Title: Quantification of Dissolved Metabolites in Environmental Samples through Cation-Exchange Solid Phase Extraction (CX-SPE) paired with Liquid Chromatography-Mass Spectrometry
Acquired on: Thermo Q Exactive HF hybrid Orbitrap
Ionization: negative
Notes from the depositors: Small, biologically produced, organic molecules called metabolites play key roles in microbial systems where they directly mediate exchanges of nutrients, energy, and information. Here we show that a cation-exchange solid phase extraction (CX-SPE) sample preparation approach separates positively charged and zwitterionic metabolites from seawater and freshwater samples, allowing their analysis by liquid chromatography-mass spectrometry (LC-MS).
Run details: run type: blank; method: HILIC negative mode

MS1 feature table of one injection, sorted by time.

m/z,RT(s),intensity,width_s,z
130.027,587,6.8e4,15,-
560.876,587,3.5e4,26,-
212.133,588,6.9e4,50,-
188.093,588,5.0e4,16,-
135.019,588,4.3e4,51,-
366.036,588,3.8e4,9,-
168.024,588,3.6e4,13,-
176.057,588,3.5e4,10,-
339.121,589,7.6e4,11,-
124.001,589,3.7e4,23,-
61.017,590,2.4e5,6,-
211.912,590,7.7e4,10,-
227.048,590,5.6e4,54,-
473.283,590,4.0e4,9,-
95.028,590,3.8e4,16,-
137.071,590,3.7e4,8,-
214.080,591,2.9e5,360,1
210.059,591,2.6e5,27,1
93.020,591,7.7e4,6,-
94.962,591,5.8e4,95,-
82.960,591,5.0e4,24,-
68.024,591,4.7e4,13,-
213.010,591,4.6e4,12,-
79.029,591,4.3e4,13,-
172.051,591,4.1e4,31,-
210.004,591,4.0e4,9,-
61.116,592,2.0e5,13,-
212.016,592,7.6e4,17,-
212.878,593,7.6e4,21,-
211.277,593,6.9e4,12,-
158.016,593,4.7e4,20,-
162.078,594,1.0e5,12,-
212.018,594,7.2e4,15,-
93.045,594,4.7e4,30,-
227.105,594,3.4e4,12,-
165.040,595,6.6e4,62,-
212.236,595,5.4e4,21,-
139.975,595,5.4e4,48,-
143.071,595,5.1e4,54,-
115.050,595,4.9e4,45,-
226.073,595,4.7e4,24,-
255.100,595,4.5e4,16,-
121.029,597,2.0e5,38,-
95.975,597,1.4e5,110,-
207.030,597,5.8e4,12,-
166.014,597,4.6e4,14,-
164.035,597,4.5e4,18,-
206.163,598,5.7e4,133,-
84.044,598,4.4e4,7,-
65.997,599,2.6e5,9,-
76.003,599,9.7e4,7,-
76.987,599,9.0e4,20,-
176.057,599,4.9e4,27,-
108.032,599,3.8e4,21,-
74.961,600,4.8e4,11,-
259.936,601,4.9e4,28,-
180.077,601,3.5e4,19,-
473.283,602,4.7e4,10,-
94.963,602,3.7e4,7,-
141.000,603,1.6e5,164,-
328.926,603,1.0e5,119,-
212.131,603,7.5e4,13,-
158.035,603,5.9e4,32,-
177.041,603,5.6e4,35,-
136.948,603,4.9e4,108,-
227.105,603,4.6e4,20,-
241.085,603,3.9e4,7,-
117.045,603,4.9e4,22,-
226.109,603,4.3e4,15,-
297.154,603,4.0e4,17,-
167.836,604,4.0e4,10,-
176.046,605,4.8e4,8,-
118.050,605,3.9e4,18,-
74.993,607,5.6e4,65,-
215.068,607,3.9e4,12,-
217.072,607,3.7e4,10,-
95.220,607,3.4e4,17,-
91.021,609,1.2e5,93,-
157.011,609,5.7e4,8,-
98.966,609,4.2e4,54,-
136.936,610,6.5e4,81,-
227.049,610,5.7e4,33,-
189.041,610,4.4e4,37,-
537.213,610,4.1e4,33,-
84.044,610,4.1e4,28,-
124.001,610,3.8e4,7,-
167.053,611,1.0e5,10,-
329.125,611,4.5e4,29,-
122.035,612,3.0e5,21,-
61.002,612,1.7e5,9,-
212.019,612,8.0e4,8,-
107.037,612,6.8e4,20,-
137.046,612,5.3e4,11,-
148.062,612,5.3e4,11,-
123.067,612,4.8e4,18,-
224.094,612,4.0e4,25,-
94.040,612,3.9e4,9,-
155.035,612,3.7e4,19,-
288.059,612,3.7e4,22,-
66.009,613,2.5e5,6,-
138.066,613,1.9e5,10,-
134.071,613,1.3e5,8,-
100.039,613,1.2e5,121,-
135.030,613,7.7e4,10,-
115.029,613,7.4e4,7,-
94.004,613,6.3e4,22,-
104.024,613,6.2e4,22,-
199.073,613,5.9e4,11,-
176.046,613,5.6e4,7,-
255.100,613,4.9e4,16,-
172.070,613,4.7e4,38,-
123.030,613,4.5e4,8,-
207.088,613,4.1e4,15,-
143.035,613,3.9e4,11,-
229.084,613,3.9e4,18,-
149.035,613,3.8e4,6,-
132.020,613,3.7e4,19,-
132.039,613,3.5e4,8,-
74.961,614,3.7e4,11,-
198.954,614,3.7e4,38,-
258.922,614,3.7e4,17,-
95.060,615,5.8e4,63,-
159.030,615,4.6e4,47,-
131.043,615,4.2e4,25,-
223.073,615,3.9e4,18,-
212.132,616,7.3e4,56,-
94.997,616,5.5e4,83,-
158.072,617,8.0e4,16,-
212.235,617,5.8e4,8,-
95.028,617,4.3e4,13,-
78.966,618,2.8e5,110,-
116.959,618,5.5e4,44,-
128.034,618,4.9e4,4,-
211.912,619,8.3e4,9,-
109.941,619,7.7e4,82,-
94.931,619,5.3e4,24,-
212.240,619,5.2e4,13,-
259.937,619,3.5e4,7,-
61.017,620,2.6e5,7,-
214.081,620,2.3e5,54,-
61.027,620,7.9e4,62,-
297.154,620,4.2e4,5,-
127.075,620,3.7e4,14,-
473.284,620,3.7e4,11,-
95.029,620,3.7e4,5,-
99.044,620,3.7e4,15,-
138.940,620,3.4e4,6,-
158.016,621,3.6e4,12,-
121.029,622,2.8e5,30,-
167.053,623,9.3e4,23,-
128.034,623,6.4e4,5,-
143.035,623,4.2e4,24,-
145.983,623,3.7e4,12,-
118.050,624,3.9e4,33,-
125.899,625,6.8e4,13,-
143.071,625,5.2e4,27,-
148.062,626,4.0e4,11,-
158.054,626,3.7e4,7,-
94.997,627,3.5e4,8,-
129.018,628,2.9e5,20,-
61.017,629,2.9e5,5,-
227.045,629,5.5e4,87,-
137.046,629,4.5e4,10,-
177.041,629,4.4e4,9,-
79.029,629,3.8e4,7,-
162.030,629,3.4e4,7,-
96.984,630,2.6e5,226,-
171.102,630,3.8e4,19,-
255.100,631,3.4e4,14,-
124.001,632,4.5e4,18,-
149.082,632,4.0e4,10,-
147.056,632,3.5e4,11,-
232.937,633,3.9e4,12,-
166.014,633,3.7e4,9,-
121.029,634,2.9e5,7,-
134.972,634,8.3e4,65,-
471.944,634,6.0e4,24,-
61.116,635,1.6e5,23,-
156.066,635,3.5e4,25,-
113.060,636,3.8e4,17,-
197.083,636,3.5e4,8,-
560.877,637,4.8e4,27,-
215.068,637,3.8e4,27,-
61.017,639,2.6e5,8,-
139.937,639,6.1e4,75,-
212.236,639,5.8e4,15,-
94.931,639,4.9e4,9,-
95.028,639,3.6e4,15,-
61.116,640,1.4e5,8,-
211.912,640,7.7e4,12,-
114.935,641,1.5e5,60,-
234.922,641,1.2e5,80,-
167.053,641,7.9e4,15,-
115.029,641,4.1e4,21,-
199.098,641,3.9e4,22,-
118.941,641,3.4e4,26,-
126.030,642,4.6e4,53,-
293.892,642,4.0e4,7,-
254.919,642,3.6e4,11,-
61.004,643,5.2e4,15,-
